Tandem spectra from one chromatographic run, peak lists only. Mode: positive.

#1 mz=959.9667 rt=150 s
959.9606 100%, 958.0007 32%, 458.0365 19%, 365.1349 19%, 913.6799 18%, 825.9762 18%, 635.2523 17%, 453.8471 16%, 491.0137 15%, 579.9374 15%, 872.0178 15%, 438.9208 15%, 565.9659 14%, 331.1236 13%, 302.2155 12%, 319.9306 12%, 471.9795 7%, 866.2376 5%

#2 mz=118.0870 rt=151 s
118.0857 100%, 118.0536 26%, 118.1251 25%

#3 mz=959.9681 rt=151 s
959.9661 100%, 957.9609 43%, 958.0137 26%, 677.9790 19%, 713.9614 19%, 337.1125 15%, 369.9480 15%, 577.2083 15%, 825.9867 15%, 622.9889 14%, 789.9864 14%, 903.0227 14%, 340.1834 12%, 931.7642 11%, 657.9894 11%, 572.7862 10%, 954.5269 9%, 357.9088 8%, 581.3297 8%, 863.9663 8%, 623.7549 7%, 386.1068 6%, 645.9657 5%, 683.6461 5%, 728.4955 5%, 298.2469 4%

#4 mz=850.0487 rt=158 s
808.0027 100%, 850.0490 25%, 675.9765 20%, 809.0156 16%, 563.9603 11%, 175.9876 7%, 460.9863 6%, 246.9259 6%, 523.0181 5%, 337.0397 5%, 155.9918 4%, 400.0207 4%, 543.9488 4%, 297.9636 4%, 228.8984 4%, 655.9639 4%, 552.0099 4%, 277.9166 3%, 328.9698 3%, 269.9378 3%, 330.7654 3%, 220.9676 3%, 431.9396 3%, 848.1725 3%, 471.9704 3%, 216.9589 3%, 564.8964 3%, 565.9592 3%, 247.9341 3%, 248.9141 3%, 326.8248 2%, 349.9911 2%, 701.8344 2%, 256.9635 2%, 291.9106 2%, 523.9684 2%

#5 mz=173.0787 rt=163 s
173.0796 100%, 148.9783 18%, 90.9057 13%, 154.0241 13%, 150.0194 11%, 143.9950 10%, 137.0060 10%, 132.0545 4%

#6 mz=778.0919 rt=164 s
693.9870 100%, 694.9887 32%, 236.9695 24%, 469.9696 22%, 521.9636 19%, 429.9541 18%, 315.9491 17%, 778.0833 17%, 589.9331 16%, 171.0805 15%, 416.9941 15%, 291.1099 14%, 225.9207 12%, 561.9594 11%, 449.9546 11%, 553.0693 11%, 738.0537 11%, 337.1124 10%, 736.0427 10%, 438.9634 9%, 734.8983 8%, 741.8396 8%, 496.8831 8%, 541.0918 8%, 638.9345 8%, 327.1769 8%, 367.9832 6%, 320.9299 3%

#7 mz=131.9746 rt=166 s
86.0970 100%, 113.0735 36%, 113.9732 18%

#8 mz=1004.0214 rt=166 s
943.9886 100%, 944.9998 25%, 227.9135 11%, 685.9684 10%, 945.9899 9%, 922.0243 9%, 881.9993 8%, 282.1367 7%, 433.0014 7%, 911.7571 6%, 938.7546 6%, 80.0453 6%, 822.9569 5%, 323.9369 5%, 628.0454 5%, 821.7054 4%, 720.8240 4%, 469.4663 3%, 707.4211 3%

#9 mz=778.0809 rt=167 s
693.9921 100%, 736.0568 25%, 736.0260 24%, 479.9862 21%, 317.9393 20%, 176.9936 19%, 377.9793 16%, 297.9352 15%, 298.9103 15%, 329.2158 15%, 459.1070 14%, 382.9818 14%, 683.7582 13%, 541.9468 12%, 564.9590 12%, 579.9954 10%, 492.8854 8%, 584.8719 8%, 741.0622 8%, 695.0247 8%, 694.9813 6%, 561.9629 6%

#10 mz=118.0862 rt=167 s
118.0873 100%, 100.0390 15%

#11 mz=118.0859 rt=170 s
118.0862 100%, 117.0539 25%, 118.1860 7%

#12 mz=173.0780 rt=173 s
173.0784 100%, 127.0341 16%, 127.0733 13%, 86.0929 11%, 149.9410 8%, 137.0490 5%

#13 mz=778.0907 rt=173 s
693.9948 100%, 449.9558 23%, 736.0375 20%, 778.0947 18%, 495.1329 17%, 210.9226 16%, 429.9479 15%, 521.9627 15%, 285.9487 15%, 321.9782 13%, 301.0385 13%, 513.8126 11%, 579.9926 10%, 298.9196 10%, 366.1490 9%, 283.1322 9%, 312.2728 9%, 473.2582 9%, 491.2734 9%, 617.3378 9%, 331.2045 8%, 538.6000 8%, 386.0138 8%, 153.0058 7%, 287.9773 6%, 561.0289 5%, 654.2167 4%, 604.7614 4%

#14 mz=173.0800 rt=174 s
173.0772 100%, 123.9452 12%, 150.0179 10%, 167.9486 10%, 84.9587 8%, 149.9384 5%, 114.8772 4%

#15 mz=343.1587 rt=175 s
163.0770 100%, 326.0137 15%, 313.1656 12%, 105.0299 11%, 195.1352 10%, 303.2210 6%, 341.1922 6%, 343.1635 5%, 205.1803 4%

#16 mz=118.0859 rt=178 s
118.0873 100%, 99.9809 10%

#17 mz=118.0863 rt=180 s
118.0855 100%, 118.1228 9%

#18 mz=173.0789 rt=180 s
173.0777 100%, 131.9300 12%, 167.9512 11%, 132.0033 9%, 148.9462 6%, 137.1038 3%

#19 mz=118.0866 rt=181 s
118.0867 100%, 101.0589 25%

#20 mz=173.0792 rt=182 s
155.1037 100%, 114.0881 87%

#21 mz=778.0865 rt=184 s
693.9915 100%, 778.0875 27%, 736.0463 22%, 429.9467 20%, 737.0385 18%, 223.0977 16%, 409.9507 15%, 338.9228 12%, 215.9669 11%, 541.9800 9%, 342.7794 8%, 693.8712 8%, 450.9568 8%, 581.9724 8%, 696.0004 7%, 369.9453 7%, 358.9410 7%, 367.9979 7%, 561.9280 6%, 733.4267 6%, 693.9293 6%, 355.9445 6%, 343.9946 5%, 444.1623 5%, 299.3360 4%, 351.3382 3%

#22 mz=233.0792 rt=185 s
233.0812 100%, 116.9845 26%

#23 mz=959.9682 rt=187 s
959.9702 100%, 957.9864 42%, 489.4820 26%, 661.6849 20%, 237.9588 18%, 173.0752 18%, 677.9597 18%, 409.1269 17%, 284.1451 14%, 651.0474 13%, 768.8299 13%, 236.9574 13%, 433.9549 13%, 621.1221 13%, 336.2578 12%, 564.1279 12%, 634.7510 12%, 553.9850 11%, 708.7767 10%, 473.0182 10%, 382.2721 10%, 440.8139 9%, 616.9037 9%, 873.7474 9%, 499.8486 7%, 454.0144 7%, 741.0215 7%, 339.1328 6%, 497.9918 5%, 337.1743 5%, 600.9821 5%, 865.9135 5%, 237.3014 4%

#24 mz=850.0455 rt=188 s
808.0103 100%, 850.0425 52%, 809.0091 22%, 675.9830 22%, 227.9256 13%, 245.9417 10%, 583.9644 10%, 320.9239 9%, 471.9706 7%, 563.9606 7%, 248.9206 6%, 635.9691 6%, 676.9832 6%, 655.9630 6%, 348.9644 5%, 431.9446 5%, 592.1165 5%, 541.1744 4%, 523.9572 4%, 473.9710 4%, 452.9615 4%, 809.9969 4%, 338.9361 4%, 412.9379 4%, 733.0164 4%, 548.9885 3%, 400.9721 3%, 693.9894 3%, 320.9933 3%, 391.9375 3%, 319.9362 3%, 636.9537 3%, 297.9305 3%, 455.2237 3%, 543.9525 3%, 547.1628 3%

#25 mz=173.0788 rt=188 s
173.0797 100%, 148.0234 24%, 88.0112 9%

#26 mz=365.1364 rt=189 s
365.1368 100%, 346.0866 11%, 340.2180 11%, 303.1436 10%, 363.1616 10%, 348.3118 9%, 359.2333 9%, 166.0479 8%, 162.0567 7%, 333.2283 7%, 335.8481 7%, 211.0912 6%, 326.0117 6%, 241.1980 5%, 360.2556 5%, 363.2785 4%, 179.0152 3%, 209.1229 2%

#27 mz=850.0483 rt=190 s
807.9998 100%, 850.0439 51%, 809.0082 19%, 175.9870 11%, 675.9865 10%, 655.9700 9%, 227.9241 8%, 299.9249 7%, 451.9564 5%, 543.9522 5%, 411.9395 4%, 523.9655 4%, 596.8807 4%, 583.9663 4%, 311.1178 4%, 283.9800 4%, 431.9437 4%, 808.2673 4%, 635.9587 4%, 678.0214 3%, 227.0378 3%, 441.9906 3%, 298.9222 3%, 248.9204 3%, 440.9927 3%, 452.9557 3%, 563.9734 3%, 471.1467 3%, 595.4630 3%, 616.1283 3%, 452.9975 2%, 582.3417 2%, 591.9606 2%, 676.9743 2%, 808.1363 2%, 595.5908 2%

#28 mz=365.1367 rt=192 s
365.1365 100%, 183.1037 11%, 237.0772 9%, 85.1043 8%, 362.2289 8%, 281.1350 8%, 205.1262 8%, 239.1236 7%, 318.2043 7%, 304.1073 6%, 343.0692 6%, 363.1666 6%, 229.0415 5%, 241.8012 3%, 321.2580 3%

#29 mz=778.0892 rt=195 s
694.0014 100%, 561.9559 15%, 439.0988 14%, 317.9243 13%, 288.9302 13%, 469.9656 13%, 409.9442 12%, 697.6462 12%, 249.9750 11%, 736.0316 10%, 384.0274 10%, 600.9483 10%, 461.0214 9%, 113.0680 9%, 498.9396 9%, 234.9620 9%, 327.9795 9%, 575.0184 9%, 338.8140 8%, 685.3058 8%, 480.9548 8%, 683.3088 7%, 510.3827 7%, 429.9495 6%, 737.0441 6%, 681.9300 6%, 427.9678 5%, 776.1622 5%, 637.1858 5%, 507.5825 4%, 623.2285 4%, 201.1014 4%, 720.6185 4%, 699.0386 3%, 393.4275 2%

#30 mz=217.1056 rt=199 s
217.1059 100%, 214.0812 22%, 125.9890 15%, 192.9617 15%

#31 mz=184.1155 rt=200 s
184.1180 100%, 159.9659 35%, 161.1004 31%, 141.9566 31%, 170.0565 24%, 131.9766 14%, 181.1292 13%, 125.0585 12%, 101.9501 11%, 165.8863 7%, 99.8972 6%

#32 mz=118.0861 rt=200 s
118.0874 100%

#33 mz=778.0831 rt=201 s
693.9910 100%, 736.0389 35%, 407.0545 24%, 701.1600 21%, 287.9741 20%, 409.9440 19%, 741.3496 17%, 512.9449 17%, 544.1613 17%, 320.9248 16%, 243.9344 16%, 547.3941 16%, 678.8842 15%, 366.1847 15%, 530.9393 15%, 379.2238 14%, 327.1830 14%, 561.9777 14%, 519.3019 13%, 694.9971 12%, 689.1668 11%, 713.0443 11%, 686.0502 9%, 583.1509 9%, 429.9410 8%, 579.9705 7%, 467.6913 7%, 735.4274 6%, 767.9334 5%

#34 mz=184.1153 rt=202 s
184.1122 100%, 161.0997 39%, 143.0918 26%, 162.0927 25%, 113.9604 19%, 110.1120 16%, 178.9821 16%, 170.0652 16%, 141.9574 16%, 125.0599 16%, 159.9701 16%, 165.0944 15%, 125.9881 13%, 181.1213 13%, 95.0155 12%, 177.9828 12%, 179.1136 7%, 144.0888 6%

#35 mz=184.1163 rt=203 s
184.1171 100%, 179.1111 36%, 180.0157 29%, 95.0155 26%, 161.0968 23%, 93.0398 19%, 84.9601 19%, 159.9699 17%, 99.0442 17%, 166.0943 17%, 123.0404 16%, 156.1242 15%, 178.9450 13%, 97.9668 13%, 97.0666 11%, 131.9694 11%, 107.0879 10%, 125.1394 6%

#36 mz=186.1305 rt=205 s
163.1186 100%, 186.1273 54%, 157.1221 26%, 165.0687 24%, 82.0760 20%

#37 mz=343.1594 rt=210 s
163.0772 100%, 341.3168 16%, 250.8452 15%, 341.2266 13%, 326.0364 13%, 95.0457 11%, 232.9169 10%, 301.1441 9%, 165.1402 9%, 303.2311 9%, 281.2026 8%, 210.1582 4%

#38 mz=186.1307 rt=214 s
186.1293 100%, 163.1138 63%, 181.1279 33%, 75.0258 24%, 164.1180 20%, 170.0652 17%, 171.0505 16%, 161.0996 16%, 122.0666 14%, 89.0425 12%, 163.9233 12%, 182.1285 11%, 181.2219 7%

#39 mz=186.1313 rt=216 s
186.1326 100%, 163.1165 57%, 139.1107 27%, 168.1036 19%, 165.1154 19%, 102.0542 16%, 102.0355 15%, 169.0869 15%, 163.9023 8%

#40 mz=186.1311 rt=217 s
163.1174 100%, 186.1288 92%, 181.1195 26%, 154.0564 21%, 126.0634 20%, 111.1166 17%, 111.0424 14%, 80.9436 9%, 145.0909 5%, 162.0039 4%

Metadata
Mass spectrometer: maXis
Run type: blank
Project: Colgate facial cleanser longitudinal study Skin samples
